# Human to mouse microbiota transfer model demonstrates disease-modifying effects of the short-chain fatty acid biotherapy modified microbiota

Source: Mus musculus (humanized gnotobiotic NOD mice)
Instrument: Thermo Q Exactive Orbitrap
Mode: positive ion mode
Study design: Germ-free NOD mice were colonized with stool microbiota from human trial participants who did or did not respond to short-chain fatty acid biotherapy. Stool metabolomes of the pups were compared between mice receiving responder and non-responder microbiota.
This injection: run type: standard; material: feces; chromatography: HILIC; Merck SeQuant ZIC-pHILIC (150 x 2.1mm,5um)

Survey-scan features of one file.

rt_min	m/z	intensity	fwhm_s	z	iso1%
0.04	103.087	4.1e5	4	-	-
0.28	140.082	2.6e5	4	-	-
0.28	122.072	1.8e5	10	-	-
0.28	137.082	1.4e5	4	-	-
0.28	123.067	1.4e5	5	-	-
0.28	152.082	1.1e5	5	-	-
0.28	179.093	1.0e5	6	-	-
0.54	340.204	9.7e4	19	-	-
0.56	340.329	1.3e5	6	-	-
0.59	103.087	3.2e5	4	-	-
0.59	128.082	1.1e5	7	-	-
0.82	86.097	5.4e5	26	-	-
0.90	340.328	1.0e5	25	-	-
1.00	103.087	1.6e5	6	-	-
1.00	340.193	1.0e5	17	-	-
1.13	340.338	9.3e4	6	-	-
1.18	103.087	2.2e5	4	-	-
1.24	98.071	2.1e5	4	-	-
1.26	86.097	4.3e5	6	-	-
1.37	103.087	1.8e5	6	-	-
1.37	110.071	1.3e5	6	-	-
1.39	453.278	1.1e5	170	-	-
1.46	103.087	1.9e5	6	-	-
1.46	128.082	1.3e5	8	-	-
1.46	340.328	1.2e5	21	-	-
1.47	97.991	2.4e5	44	-	-
1.47	340.180	8.9e4	8	-	-
1.50	340.316	9.3e4	13	-	-
1.50	340.294	9.3e4	9	-	-
1.59	86.097	4.5e5	28	-	-
1.63	154.098	1.0e5	6	-	-
1.72	340.190	1.6e5	4	-	-
1.72	227.139	8.9e4	26	-	-
1.73	103.087	3.3e5	6	-	-
1.73	119.082	2.7e5	6	-	-
1.89	340.191	1.1e5	10	2	48
1.93	88.076	2.4e5	36	-	-
1.98	340.294	1.1e5	17	-	-
2.09	86.097	3.7e5	102	-	-
2.09	340.328	9.0e4	12	2	51
